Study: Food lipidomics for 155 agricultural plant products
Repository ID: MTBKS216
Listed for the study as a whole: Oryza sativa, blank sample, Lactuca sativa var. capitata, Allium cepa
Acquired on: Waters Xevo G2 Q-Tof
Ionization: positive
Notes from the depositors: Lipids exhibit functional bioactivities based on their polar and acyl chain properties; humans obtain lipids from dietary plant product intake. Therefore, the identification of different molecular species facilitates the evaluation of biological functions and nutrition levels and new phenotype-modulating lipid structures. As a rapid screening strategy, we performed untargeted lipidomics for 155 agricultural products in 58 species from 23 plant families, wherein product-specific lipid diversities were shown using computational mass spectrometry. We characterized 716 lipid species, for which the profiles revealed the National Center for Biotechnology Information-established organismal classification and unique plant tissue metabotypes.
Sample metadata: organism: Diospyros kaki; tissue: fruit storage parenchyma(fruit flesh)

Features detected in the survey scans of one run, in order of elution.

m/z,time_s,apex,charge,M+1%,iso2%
658.610,484,2.9e2,-,-,-
859.784,484,2.7e2,-,-,-
874.775,484,6.3e2,-,-,-
886.750,484,4.0e2,-,-,-
926.825,485,3.6e2,-,-,-
450.350,485,3.6e2,-,-,-
823.761,485,2.5e2,-,-,-
836.779,485,2.8e2,-,-,-
875.791,485,2.8e2,-,-,-
1129.299,485,2.4e2,-,-,-
780.639,486,8.3e2,-,-,-
922.778,486,6.6e2,-,-,-
427.387,486,4.5e2,-,-,-
777.596,486,3.9e2,-,-,-
850.763,486,4.5e2,-,-,-
810.760,486,3.9e2,-,-,-
962.862,486,2.3e2,-,-,-
821.752,487,7.0e2,-,-,-
860.763,487,4.0e2,-,-,-
536.452,487,3.6e2,-,-,-
536.424,487,2.6e2,-,-,-
147.930,487,7.8e2,-,-,-
808.767,487,7.4e2,-,-,-
922.804,487,6.9e2,-,-,-
923.787,487,5.9e2,-,-,-
805.665,487,5.7e2,-,-,-
963.823,487,3.8e2,-,-,-
807.663,487,2.6e2,-,-,-
885.781,487,5.8e2,-,-,-
125.103,487,4.2e2,-,-,-
684.647,487,3.7e2,-,-,-
916.802,487,3.6e2,-,-,-
803.617,487,2.5e2,-,-,-
877.724,487,5.0e2,-,-,-
1070.357,487,4.2e2,-,-,-
427.370,488,3.3e2,-,-,-
926.800,488,2.5e2,-,-,-
922.819,488,3.5e2,-,-,-
279.159,488,2.6e2,-,-,-
809.747,488,6.6e2,-,-,-
778.604,488,4.1e2,-,-,-
709.678,488,3.9e2,-,-,-
1072.352,488,3.3e2,1,35,-
922.768,488,2.8e2,-,-,-
111.091,488,7.4e2,-,-,-
889.800,489,7.7e2,-,-,-
1068.350,489,6.7e2,1,86,-
824.773,489,4.8e2,-,-,-
923.778,489,3.1e2,-,-,-
820.720,489,6.2e2,-,-,-
128.108,489,6.1e2,-,-,-
848.727,489,5.2e2,-,-,-
885.775,489,4.9e2,-,-,-
888.776,489,7.4e2,-,-,-
139.123,489,3.7e2,-,-,-
199.177,489,3.2e2,-,-,-
684.635,489,2.9e2,-,-,-
874.786,489,8.3e2,-,-,-
682.640,489,5.4e2,-,-,-
149.021,489,5.2e2,-,-,-
806.641,490,5.6e2,-,-,-
1072.332,490,2.5e2,-,-,-
850.791,490,2.5e2,-,-,-
797.750,490,4.2e2,-,-,-
809.708,490,3.8e2,-,-,-
893.709,490,2.7e2,-,-,-
890.754,490,2.6e2,-,-,-
809.725,490,7.4e2,-,-,-
118.087,490,2.7e2,-,-,-
834.772,491,4.5e2,-,-,-
427.375,491,4.4e2,-,-,-
279.163,491,3.6e2,-,-,-
798.530,491,3.2e2,-,-,-
878.728,491,2.8e2,-,-,-
901.804,491,2.8e2,-,-,-
170.150,491,2.5e2,-,-,-
821.728,491,4.9e2,-,-,-
171.154,491,3.3e2,-,-,-
781.626,491,2.8e2,-,-,-
924.797,491,2.3e2,-,-,-
796.730,491,5.8e2,-,-,-
169.134,491,8.1e2,-,-,-
167.031,491,6.9e2,-,-,-
778.621,491,6.8e2,-,-,-
989.874,491,3.1e2,-,-,-
834.736,492,5.2e2,-,-,-
861.779,492,4.7e2,-,-,-
796.743,492,4.6e2,-,-,-
837.752,492,2.6e2,-,-,-
890.806,492,2.5e2,-,-,-
151.125,492,3.3e2,-,-,-
886.796,492,4.8e2,-,-,-
129.103,492,4.6e2,-,-,-
142.123,492,4.6e2,-,-,-
797.525,492,4.0e2,-,-,-
849.763,492,3.9e2,-,-,-
852.689,492,2.8e2,-,-,-
962.829,492,2.4e2,-,-,-
915.824,492,7.7e2,-,-,-
149.933,492,6.0e2,-,-,-
171.149,492,5.8e2,-,-,-
851.712,492,4.6e2,-,-,-
797.751,492,3.0e2,-,-,-
128.105,493,3.4e2,-,-,-
809.743,493,6.2e2,1,43,-
155.121,493,4.9e2,-,-,-
835.753,493,4.7e2,-,-,-
125.108,493,4.1e2,-,-,-
710.674,493,3.6e2,-,-,-
280.175,493,3.0e2,-,-,-
893.694,494,7.1e2,-,-,-
169.126,494,3.0e2,-,-,-
1002.876,494,2.4e2,-,-,-
943.821,495,6.3e2,-,-,-
199.168,495,6.1e2,-,-,-
338.346,495,4.9e2,-,-,-
989.863,495,3.8e2,-,-,-
391.279,496,7.6e2,-,-,-
990.847,496,4.9e2,-,-,-
989.839,496,4.9e2,-,-,-
928.796,496,4.4e2,-,-,-
427.374,496,3.2e2,-,-,-
894.711,496,2.6e2,-,-,-
804.649,496,7.2e2,-,-,-
834.757,496,6.8e2,-,-,-
1021.824,496,5.7e2,-,-,-
875.795,496,5.2e2,-,-,-
919.718,496,4.1e2,-,-,-
777.619,496,3.5e2,-,-,-
149.932,497,8.2e2,-,-,-
1014.879,497,7.9e2,1,77,49
1004.823,497,5.0e2,-,-,-
912.804,498,8.3e2,-,-,-
904.739,498,7.9e2,-,-,-
1015.863,498,7.6e2,-,-,-
797.725,498,6.2e2,-,-,-
860.766,498,4.7e2,-,-,-
1029.858,498,3.8e2,-,-,-
972.818,498,3.1e2,1,53,-
970.810,498,3.1e2,-,-,-
942.868,498,2.5e2,-,-,-
968.822,498,7.8e2,-,-,-
1028.876,498,7.1e2,-,-,-
1030.813,498,4.4e2,-,-,-
776.611,498,4.0e2,-,-,-
1022.801,498,3.7e2,-,-,-
905.766,498,2.5e2,-,-,-
942.837,499,5.3e2,-,-,-
942.797,499,3.5e2,-,-,-
301.216,499,2.9e2,-,-,-
251.187,499,2.6e2,-,-,-
850.782,500,3.6e2,-,-,-
219.178,500,2.9e2,-,-,-
861.761,500,2.9e2,-,-,-
1029.833,501,7.2e2,1,64,-
1022.837,501,5.8e2,-,-,-
775.607,501,4.9e2,-,-,-
1048.841,501,4.0e2,-,-,-
801.620,501,3.1e2,-,-,-
184.150,501,2.5e2,-,-,-
837.770,501,2.3e2,-,-,-
111.088,501,2.3e2,-,-,-
927.814,501,4.6e2,-,-,-
279.154,501,4.4e2,-,-,-
969.845,501,2.9e2,-,-,-
158.155,501,3.9e2,-,-,-
199.169,501,3.3e2,-,-,-
801.695,501,2.7e2,-,-,-
1047.826,502,6.1e2,-,-,-
851.765,502,4.4e2,-,-,-
114.092,502,4.0e2,-,-,-
137.110,502,2.8e2,-,-,-
797.743,502,7.8e2,-,-,-
838.788,502,6.9e2,-,-,-
183.153,502,4.6e2,-,-,-
139.122,502,3.5e2,-,-,-
142.127,502,2.9e2,-,-,-
190.957,502,7.8e2,-,-,-
939.787,502,4.8e2,-,-,-
865.818,502,2.8e2,-,-,-
928.830,502,2.6e2,-,-,-
804.637,503,6.8e2,-,-,-
939.826,503,6.1e2,-,-,-
207.153,503,5.3e2,-,-,-
810.766,503,4.3e2,-,-,-
1021.826,503,3.9e2,-,-,-
775.564,503,6.5e2,-,-,-
811.745,503,2.9e2,-,-,-
863.784,503,6.3e2,-,-,-
301.222,503,2.9e2,-,-,-
1022.793,503,2.8e2,-,-,-
852.788,504,5.3e2,-,-,-
899.757,504,4.2e2,-,-,-
129.105,504,3.9e2,-,-,-
1029.821,504,3.9e2,-,-,-
392.298,504,3.6e2,-,-,-
1030.852,504,2.3e2,-,-,-
536.429,504,2.3e2,-,-,-
778.634,505,7.2e2,-,-,-
876.810,505,7.1e2,-,-,-
153.133,505,2.6e2,-,-,-
893.788,505,2.4e2,-,-,-
854.742,505,4.1e2,-,-,-
924.797,505,3.2e2,-,-,-
851.788,505,6.3e2,-,-,-
149.024,506,7.1e2,-,-,-
808.739,506,4.7e2,-,-,-
125.108,506,4.6e2,-,-,-
837.757,506,3.1e2,-,-,-
1203.335,506,2.7e2,-,-,-
806.689,506,2.8e2,-,-,-
806.638,506,6.3e2,-,-,-
886.786,506,6.2e2,-,-,-
128.104,506,6.1e2,-,-,-
865.781,506,4.6e2,-,-,-
1237.127,506,2.6e2,-,-,-
863.786,506,7.5e2,-,-,-
964.858,506,4.4e2,1,77,-
880.726,506,4.4e2,-,-,-
125.103,506,4.0e2,-,-,-
919.805,506,3.3e2,-,-,-
392.282,507,4.3e2,-,-,-
155.117,507,2.9e2,-,-,-
1205.357,507,4.6e2,-,-,-
536.441,507,2.6e2,-,-,-
188.960,507,6.6e2,-,-,-
811.755,507,6.3e2,-,-,-
862.783,507,4.7e2,-,-,-
1048.840,507,3.7e2,-,-,-
877.789,507,7.1e2,-,-,-
888.792,507,5.3e2,-,-,-
209.081,507,3.6e2,-,-,-
931.854,507,2.9e2,-,-,-
895.718,507,2.7e2,-,-,-
111.090,508,5.6e2,-,-,-
944.817,508,5.5e2,-,-,-
886.772,508,5.0e2,-,-,-
808.728,508,3.8e2,-,-,-
853.704,508,2.9e2,-,-,-
904.830,508,2.6e2,1,73,-
853.729,508,4.7e2,-,-,-
1004.877,508,4.1e2,-,-,-
151.123,508,3.3e2,-,-,-
888.822,508,3.0e2,-,-,-
991.850,508,4.3e2,-,-,-
853.758,508,4.1e2,-,-,-
945.832,509,5.3e2,-,-,-
1021.810,509,4.8e2,1,39,-
930.800,509,4.8e2,-,-,-
930.838,509,3.8e2,-,-,-
991.883,509,3.3e2,-,-,-
171.155,509,2.7e2,-,-,-
797.749,509,2.4e2,-,-,-
177.052,509,5.8e2,-,-,-
139.123,509,3.9e2,-,-,-
924.773,510,6.0e2,-,-,-
796.730,510,3.8e2,-,-,-
880.780,510,3.4e2,-,-,-
887.788,510,3.2e2,-,-,-
251.185,510,3.1e2,-,-,-
965.859,510,3.0e2,-,-,-
903.807,510,8.0e2,-,-,-
128.108,510,6.6e2,-,-,-
158.151,510,2.8e2,-,-,-
775.601,510,2.7e2,-,-,-
1143.348,510,2.7e2,-,-,-
879.741,510,7.0e2,-,-,-
1004.805,510,4.3e2,-,-,-
891.821,510,4.2e2,-,-,-
142.120,510,3.9e2,-,-,-
118.086,510,2.4e2,-,-,-
1047.850,510,2.3e2,1,102,-
1143.395,511,4.8e2,-,-,-
1020.806,511,4.8e2,-,-,-
811.739,511,4.0e2,-,-,-
918.808,511,3.7e2,-,-,-
812.762,511,3.1e2,-,-,-
1020.830,511,3.2e2,-,-,-
1005.857,511,3.2e2,-,-,-
864.813,511,2.7e2,-,-,-
889.814,511,5.7e2,-,-,-
903.826,511,4.9e2,-,-,-
823.763,511,4.7e2,-,-,-
1031.829,511,2.6e2,-,-,-
1144.368,511,5.5e2,-,-,-
1142.349,511,3.6e2,-,-,-
171.145,512,4.3e2,-,-,-
804.659,512,3.6e2,-,-,-
206.155,512,2.4e2,-,-,-
852.787,512,4.5e2,1,63,-
171.154,512,4.0e2,-,-,-
806.634,512,4.0e2,-,-,-
1143.370,512,4.0e2,-,-,-
924.799,512,4.0e2,-,-,-
1145.377,512,3.0e2,-,-,-
1004.896,512,2.4e2,-,-,-
950.817,512,2.3e2,-,-,-
1142.381,512,3.3e2,-,-,-
864.781,512,2.7e2,-,-,-
951.824,512,2.4e2,-,-,-
149.930,513,7.5e2,-,-,-
190.955,513,7.2e2,-,-,-
427.377,513,5.0e2,-,-,-
880.733,513,4.5e2,-,-,-
279.157,513,3.8e2,-,-,-
823.748,513,3.0e2,-,-,-
1021.833,513,2.3e2,-,-,-
392.286,513,4.1e2,-,-,-
852.810,513,3.1e2,-,-,-
822.774,513,2.9e2,-,-,-
930.823,513,2.9e2,-,-,-
890.773,513,2.6e2,-,-,-
991.860,513,2.5e2,-,-,-
781.638,513,3.6e2,-,-,-
801.635,513,2.4e2,-,-,-
129.100,513,3.2e2,-,-,-
851.803,513,2.3e2,-,-,-
1003.808,514,2.4e2,-,-,-
114.092,514,4.9e2,-,-,-
301.214,514,3.2e2,-,-,-
251.184,514,3.1e2,-,-,-
943.848,514,4.6e2,-,-,-
1047.826,514,4.2e2,-,-,-
1020.788,514,3.4e2,1,62,-
1046.798,514,2.5e2,-,-,-
188.956,514,7.0e2,-,-,-
807.664,514,6.8e2,1,25,-
811.764,514,6.4e2,-,-,-
167.036,514,2.7e2,-,-,-
151.123,515,3.4e2,-,-,-
450.355,515,3.3e2,-,-,-
199.169,515,3.0e2,-,-,-
118.084,515,2.5e2,-,-,-
815.706,515,2.4e2,-,-,-
209.082,515,2.3e2,-,-,-
139.120,515,4.3e2,-,-,-
326.375,515,3.1e2,-,-,-
941.826,515,6.6e2,-,-,-
941.800,515,3.7e2,-,-,-
850.757,515,2.7e2,-,-,-
151.119,515,2.5e2,-,-,-
778.607,516,7.4e2,-,-,-
824.770,516,6.6e2,-,-,-
1016.892,516,7.7e2,-,-,-
944.834,516,6.6e2,-,-,-
916.824,516,5.5e2,-,-,-
167.033,516,4.7e2,-,-,-
409.376,516,3.4e2,-,-,-
125.104,516,3.4e2,-,-,-
929.847,516,3.8e2,-,-,-
139.124,516,3.7e2,-,-,-
114.091,516,3.6e2,-,-,-
879.760,516,3.3e2,-,-,-
941.843,516,8.3e2,-,-,-
878.804,516,6.1e2,1,40,-
851.786,516,2.8e2,-,-,-
928.849,516,2.7e2,-,-,-
822.754,517,8.0e2,-,-,-
837.776,517,6.1e2,1,44,-
838.769,517,3.8e2,-,-,-
862.774,517,7.6e2,-,-,-
183.146,517,6.1e2,-,-,-
848.755,517,5.1e2,-,-,-
878.786,517,3.5e2,-,-,-
906.760,517,3.0e2,-,-,-
1032.820,517,2.6e2,-,-,-
804.632,517,6.1e2,-,-,-
905.768,517,5.7e2,-,-,-
1029.821,517,2.7e2,-,-,-
1017.891,517,2.4e2,-,-,-
149.933,517,6.7e2,-,-,-
1021.827,517,4.2e2,-,-,-
1031.830,517,2.5e2,-,-,-
207.166,517,2.5e2,-,-,-
761.632,517,2.3e2,-,-,-
875.797,518,5.7e2,1,54,-
778.633,518,5.3e2,-,-,-
836.745,518,4.8e2,-,-,-
850.770,518,3.7e2,-,-,-
928.831,518,2.9e2,-,-,-
825.751,518,5.3e2,-,-,-
877.795,518,4.7e2,-,-,-
1031.784,518,3.9e2,-,-,-
851.774,518,3.7e2,-,-,-
904.819,518,2.5e2,-,-,-
837.767,519,8.2e2,-,-,-
207.161,519,3.3e2,-,-,-
155.118,519,3.2e2,-,-,-
129.104,519,4.7e2,-,-,-
822.759,519,2.6e2,-,-,-
848.757,519,5.8e2,-,-,-
804.649,519,5.3e2,-,-,-
864.792,519,3.5e2,-,-,-
1049.839,519,2.6e2,-,-,-
142.126,519,2.5e2,-,-,-
170.131,520,8.1e2,-,-,-
902.791,520,5.6e2,-,-,-
850.753,520,5.1e2,-,-,-
114.092,520,3.7e2,-,-,-
1032.845,520,4.6e2,-,-,-
